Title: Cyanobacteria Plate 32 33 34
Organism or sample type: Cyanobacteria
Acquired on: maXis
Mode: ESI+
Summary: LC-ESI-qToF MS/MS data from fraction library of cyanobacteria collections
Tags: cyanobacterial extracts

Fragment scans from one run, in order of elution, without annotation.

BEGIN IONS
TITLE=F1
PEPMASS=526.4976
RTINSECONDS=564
105.069 7
454.401 5
456.422 15
457.422 5
523.603 11
524.403 9
524.482 26
524.598 8
526.499 100
END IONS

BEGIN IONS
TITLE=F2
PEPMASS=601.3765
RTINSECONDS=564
105.070 17
198.068 14
225.151 12
390.313 17
392.330 100
393.335 26
418.347 10
434.375 12
435.386 19
474.367 16
475.374 13
476.388 61
502.407 16
516.418 70
517.425 16
586.501 12
598.496 19
599.553 10
END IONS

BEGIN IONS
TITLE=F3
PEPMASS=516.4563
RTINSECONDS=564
105.070 15
274.071 6
513.482 5
514.440 12
516.455 100
END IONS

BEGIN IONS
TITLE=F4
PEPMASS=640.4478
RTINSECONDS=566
513.229 18
519.188 19
565.198 23
593.196 30
611.204 23
625.220 100
626.226 35
627.212 26
637.531 21
638.477 30
END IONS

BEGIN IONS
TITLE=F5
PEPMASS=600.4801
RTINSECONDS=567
105.069 27
224.139 7
225.151 11
350.287 7
392.332 100
393.338 9
404.328 8
406.346 9
434.380 8
435.384 19
474.373 15
476.389 66
502.403 7
516.417 31
562.501 7
598.495 18
598.558 17
600.485 27
END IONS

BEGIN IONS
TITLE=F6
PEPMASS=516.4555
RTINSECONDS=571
103.054 4
105.071 9
106.075 2
166.085 2
412.389 4
413.395 2
458.368 3
514.440 4
516.457 100
END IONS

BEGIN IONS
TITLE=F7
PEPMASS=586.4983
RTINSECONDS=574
105.070 11
106.075 2
121.063 1
132.080 2
148.114 2
224.144 2
358.343 2
372.364 3
373.361 1
378.313 4
392.331 5
409.353 2
464.387 2
466.438 4
476.392 2
477.379 1
584.481 16
586.498 100
END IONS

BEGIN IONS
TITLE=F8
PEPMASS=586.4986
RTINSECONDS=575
105.070 12
106.072 2
121.064 3
148.116 2
196.060 2
224.145 3
318.225 3
392.332 5
462.376 4
466.441 6
467.438 2
482.422 3
483.434 3
486.435 2
583.533 3
584.485 17
584.536 6
586.497 100
END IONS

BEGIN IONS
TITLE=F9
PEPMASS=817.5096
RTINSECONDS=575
149.022 8
209.016 8
212.984 6
230.993 21
239.239 7
249.003 13
313.273 7
314.279 14
332.291 8
353.266 57
354.272 12
355.242 7
381.302 11
382.322 7
407.282 13
654.595 9
655.602 7
817.510 100
END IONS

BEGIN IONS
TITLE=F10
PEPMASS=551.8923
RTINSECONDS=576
133.086 47
148.111 30
177.113 21
221.130 29
254.144 21
254.293 31
337.110 32
385.376 26
417.235 49
540.906 35
543.381 100
544.375 32
548.484 24
549.473 39
551.898 68
END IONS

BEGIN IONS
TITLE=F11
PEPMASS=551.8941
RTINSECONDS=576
177.110 36
210.117 33
254.138 31
276.164 22
336.255 33
358.268 28
358.335 22
417.237 29
457.310 27
525.296 26
540.904 20
543.376 46
543.884 54
548.477 24
549.434 19
549.443 42
549.480 21
551.896 100
END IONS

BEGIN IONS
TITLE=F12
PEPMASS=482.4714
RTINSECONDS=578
172.095 5
254.098 17
413.395 8
466.444 10
479.444 22
480.451 7
480.547 7
482.471 100
END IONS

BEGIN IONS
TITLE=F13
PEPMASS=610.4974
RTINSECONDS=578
105.070 9
224.141 10
225.147 13
393.338 10
407.347 14
504.409 11
505.426 16
506.431 8
607.441 9
607.527 54
608.466 10
608.526 20
610.498 100
END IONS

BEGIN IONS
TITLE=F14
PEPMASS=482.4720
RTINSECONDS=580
170.996 9
172.099 13
254.100 9
412.397 14
466.438 9
479.443 9
480.445 6
480.552 8
482.472 100
END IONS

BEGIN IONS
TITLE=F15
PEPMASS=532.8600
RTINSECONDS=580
121.064 34
210.119 31
298.166 25
336.256 18
377.215 31
395.728 21
414.407 27
416.424 67
521.369 26
521.863 31
529.514 31
530.342 20
530.379 20
530.461 56
530.515 18
532.859 100
END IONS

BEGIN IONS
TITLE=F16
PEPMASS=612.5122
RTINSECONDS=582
105.069 10
121.064 5
283.258 4
311.315 4
329.242 15
418.346 8
492.462 8
493.466 4
609.522 5
609.564 4
610.496 29
610.654 9
612.513 100
END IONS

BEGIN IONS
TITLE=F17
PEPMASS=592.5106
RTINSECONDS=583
378.321 6
382.348 6
397.386 5
406.349 4
462.372 16
466.398 7
468.415 6
490.406 4
558.469 4
572.489 4
588.512 7
589.517 20
590.319 4
590.404 5
590.526 100
590.593 8
590.683 5
592.511 23
END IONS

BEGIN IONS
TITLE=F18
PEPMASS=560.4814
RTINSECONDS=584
105.071 7
106.073 4
167.080 5
260.235 3
380.319 4
392.335 4
440.432 7
456.419 9
557.450 5
557.543 3
558.358 11
558.466 15
558.524 6
560.482 100
END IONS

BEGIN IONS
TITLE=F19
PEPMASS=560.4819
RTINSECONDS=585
105.070 11
121.067 4
148.117 4
254.096 6
359.345 6
442.403 7
442.438 9
456.418 6
525.406 6
557.545 8
558.358 6
558.460 17
558.516 14
560.481 100
END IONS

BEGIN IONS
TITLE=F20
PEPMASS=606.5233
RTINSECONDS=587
105.070 16
211.133 11
224.144 9
225.148 10
238.161 8
336.259 9
392.330 100
393.335 38
420.363 8
435.376 9
476.388 48
477.391 18
504.420 21
516.418 12
517.424 14
603.496 20
604.507 49
606.522 83
END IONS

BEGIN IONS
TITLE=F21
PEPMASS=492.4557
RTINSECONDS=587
105.068 14
270.315 4
386.375 4
388.395 7
413.264 12
414.269 3
489.436 3
490.439 14
492.455 100
END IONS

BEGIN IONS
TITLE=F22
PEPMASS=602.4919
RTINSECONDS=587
105.069 30
211.134 11
224.139 9
238.161 10
288.267 9
350.284 7
392.330 76
393.333 17
406.350 19
448.391 7
474.373 8
476.390 33
477.389 11
504.417 15
516.416 34
517.426 8
600.516 18
602.492 100
END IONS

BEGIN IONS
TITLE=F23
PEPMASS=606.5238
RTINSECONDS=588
105.070 8
211.133 11
392.331 83
392.397 8
393.334 45
394.339 13
406.344 12
420.359 11
434.377 10
474.374 8
476.387 73
477.388 24
504.421 8
505.422 8
516.416 24
603.494 27
604.508 77
606.526 100
END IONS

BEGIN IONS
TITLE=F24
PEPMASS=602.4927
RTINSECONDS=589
105.070 21
224.142 6
225.152 6
392.330 67
393.336 9
406.344 17
407.350 8
418.342 8
420.358 11
435.381 7
476.389 45
477.386 13
504.420 8
516.420 20
517.421 14
599.497 7
600.513 39
602.493 100
END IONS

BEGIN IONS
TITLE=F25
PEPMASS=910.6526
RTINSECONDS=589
313.270 12
522.593 11
839.495 7
906.693 10
907.470 8
907.696 9
910.648 100
END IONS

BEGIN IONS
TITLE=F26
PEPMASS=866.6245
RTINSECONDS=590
121.064 3
474.360 4
778.644 4
861.678 4
862.664 10
863.696 8
864.712 11
866.626 100
END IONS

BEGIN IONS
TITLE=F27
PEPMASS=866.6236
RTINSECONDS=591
133.087 3
549.475 4
845.638 2
861.675 3
862.670 10
863.678 8
864.701 3
866.623 100
END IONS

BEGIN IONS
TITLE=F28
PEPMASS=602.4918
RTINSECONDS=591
105.069 22
148.115 7
211.134 7
238.157 8
392.329 90
393.332 9
406.340 8
420.359 12
434.373 8
435.383 6
474.370 8
476.387 41
504.419 9
516.417 16
584.474 10
599.525 7
600.507 30
602.492 100
END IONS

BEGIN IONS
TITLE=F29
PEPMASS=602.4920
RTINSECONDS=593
105.070 16
210.991 6
215.128 7
224.142 11
238.160 6
392.329 64
393.329 9
406.349 8
418.346 8
420.362 10
476.386 57
476.438 9
490.398 8
516.414 20
517.417 9
586.496 6
600.508 23
602.492 100
END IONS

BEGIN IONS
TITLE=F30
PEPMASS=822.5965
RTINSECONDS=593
230.996 3
549.491 5
720.599 3
753.549 4
754.558 2
818.510 7
818.655 4
819.518 5
819.654 6
820.513 3
820.669 3
820.716 4
820.876 2
821.024 3
822.597 100
END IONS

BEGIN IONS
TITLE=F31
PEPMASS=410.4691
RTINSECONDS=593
409.220 20
410.468 100
END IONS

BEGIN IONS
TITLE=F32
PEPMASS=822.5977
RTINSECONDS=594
133.086 2
313.273 2
353.270 2
354.268 1
549.477 2
551.490 2
585.676 2
754.552 1
818.512 2
818.646 5
818.813 1
819.501 5
819.659 4
820.529 1
820.595 1
820.686 4
821.031 1
822.597 100
END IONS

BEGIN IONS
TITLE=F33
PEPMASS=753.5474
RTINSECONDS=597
115.087 6
177.114 5
240.245 4
265.159 6
341.339 4
353.212 4
361.311 4
365.137 29
366.138 8
385.367 7
402.304 6
413.261 7
418.336 7
623.504 4
721.607 6
750.513 5
751.512 10
753.548 100
END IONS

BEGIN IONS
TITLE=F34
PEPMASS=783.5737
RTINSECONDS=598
171.005 2
281.172 3
301.139 3
393.298 100
394.301 25
395.304 4
413.266 56
414.269 13
779.572 4
780.577 3
END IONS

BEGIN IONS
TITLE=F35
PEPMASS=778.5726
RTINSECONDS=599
109.029 2
127.036 2
129.053 2
149.024 4
239.236 2
301.135 2
313.269 3
371.321 2
391.282 4
392.285 2
393.297 13
413.267 8
675.499 4
757.597 2
774.623 5
775.616 2
776.690 3
778.573 100
END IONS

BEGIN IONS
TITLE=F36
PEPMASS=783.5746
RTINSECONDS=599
189.015 4
301.136 5
302.145 2
331.280 2
393.297 100
394.301 22
395.300 3
413.265 52
414.268 22
415.271 3
437.219 4
779.576 5
780.576 3
END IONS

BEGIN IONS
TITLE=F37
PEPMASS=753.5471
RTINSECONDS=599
133.087 8
177.111 5
262.254 6
265.173 6
365.134 43
397.339 5
413.265 7
574.560 6
749.518 6
753.549 100
END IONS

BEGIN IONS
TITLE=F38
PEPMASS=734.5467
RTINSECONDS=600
198.066 2
239.238 2
331.281 2
623.499 1
713.575 1
730.593 5
731.593 2
732.620 1
732.663 1
734.548 100
END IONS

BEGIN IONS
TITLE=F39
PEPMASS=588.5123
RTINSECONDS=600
105.067 3
106.074 2
121.067 4
211.128 3
392.341 4
466.432 2
468.458 4
469.464 2
484.443 3
585.532 3
586.386 3
586.497 64
588.511 100
END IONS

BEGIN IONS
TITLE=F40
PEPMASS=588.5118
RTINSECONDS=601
105.069 8
121.064 3
358.311 4
373.359 3
392.336 3
466.436 2
468.453 9
469.457 2
482.431 2
552.458 2
570.475 4
586.384 6
586.496 60
588.511 100
END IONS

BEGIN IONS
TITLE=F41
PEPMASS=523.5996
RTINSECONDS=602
105.071 12
270.316 8
413.267 6
520.471 17
521.485 11
523.601 100
END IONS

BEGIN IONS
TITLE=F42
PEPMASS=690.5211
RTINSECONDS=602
413.263 3
670.540 1
686.561 2
687.578 3
688.531 3
688.568 2
688.637 1
688.987 1
690.521 100
END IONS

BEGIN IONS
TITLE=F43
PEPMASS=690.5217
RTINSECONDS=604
301.144 1
413.260 1
671.551 1
687.502 1
687.568 3
688.490 2
688.559 1
688.935 1
690.522 100
END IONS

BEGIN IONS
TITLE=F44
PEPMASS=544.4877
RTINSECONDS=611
99.082 6
105.073 7
414.373 6
440.425 5
541.422 6
541.460 4
542.471 20
542.527 13
544.487 100
END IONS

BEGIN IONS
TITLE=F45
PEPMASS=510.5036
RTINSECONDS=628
190.160 3
286.258 2
331.313 2
354.819 3
440.425 12
441.424 10
451.788 3
489.807 4
507.474 18
508.480 11
508.524 4
508.578 9
510.501 100
END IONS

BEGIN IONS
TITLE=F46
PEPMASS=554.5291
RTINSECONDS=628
148.119 5
337.105 8
440.421 8
536.517 6
552.441 12
552.514 16
554.529 100
END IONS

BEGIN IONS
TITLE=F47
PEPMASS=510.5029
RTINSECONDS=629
105.069 4
106.071 2
286.249 3
403.407 4
440.427 8
453.790 3
507.475 14
508.488 11
508.583 11
510.502 100
END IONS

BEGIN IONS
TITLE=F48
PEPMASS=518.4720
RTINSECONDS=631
105.071 6
337.150 5
441.296 5
477.316 3
478.314 3
480.516 3
515.416 4
515.499 5
516.459 15
516.520 8
518.472 100
END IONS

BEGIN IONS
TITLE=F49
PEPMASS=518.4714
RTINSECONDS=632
105.069 10
196.990 3
270.317 5
414.410 4
477.312 9
516.453 12
516.503 7
518.470 100
END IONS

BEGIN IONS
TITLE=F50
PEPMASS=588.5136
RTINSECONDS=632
105.071 5
148.109 5
285.227 4
400.392 5
468.455 4
484.436 7
571.502 4
585.498 7
586.394 6
586.499 48
588.515 100
END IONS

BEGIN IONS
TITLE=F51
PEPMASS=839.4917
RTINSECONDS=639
265.259 5
314.286 6
421.331 10
441.292 7
836.686 8
837.571 8
839.490 100
END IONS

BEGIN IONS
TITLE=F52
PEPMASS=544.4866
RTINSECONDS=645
105.070 17
185.114 5
265.084 6
440.430 5
541.369 5
541.436 7
542.477 7
544.485 100
END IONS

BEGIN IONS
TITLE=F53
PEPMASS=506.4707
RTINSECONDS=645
105.067 19
402.411 5
440.424 6
504.453 30
506.470 100
END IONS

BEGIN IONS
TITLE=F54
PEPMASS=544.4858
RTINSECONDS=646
105.070 14
440.422 8
541.426 8
541.514 4
542.396 3
542.475 7
544.488 100
END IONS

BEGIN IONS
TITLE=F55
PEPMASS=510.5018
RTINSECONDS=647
105.069 6
440.423 10
440.498 4
453.781 6
507.468 17
508.445 7
508.483 15
508.576 33
510.501 100
END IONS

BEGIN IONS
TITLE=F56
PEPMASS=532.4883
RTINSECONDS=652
105.069 8
489.809 4
530.473 12
532.486 100
END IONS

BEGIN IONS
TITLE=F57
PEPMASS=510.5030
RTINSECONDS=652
440.422 9
471.796 6
489.804 5
507.477 27
508.485 16
508.539 7
508.583 34
510.504 100
END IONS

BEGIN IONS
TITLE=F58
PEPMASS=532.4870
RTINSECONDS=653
105.070 12
254.102 4
428.423 5
469.797 3
487.805 5
489.792 4
491.323 6
530.474 15
532.487 100
END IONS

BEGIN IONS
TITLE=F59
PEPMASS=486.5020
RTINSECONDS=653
172.095 11
254.096 19
415.415 7
416.427 6
484.488 34
486.504 100
END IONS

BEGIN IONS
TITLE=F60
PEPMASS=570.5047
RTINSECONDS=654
284.291 6
285.245 11
313.273 35
314.278 11
337.105 10
358.349 6
442.403 8
466.441 4
551.498 21
552.504 15
554.509 6
568.500 10
568.544 6
570.503 100
END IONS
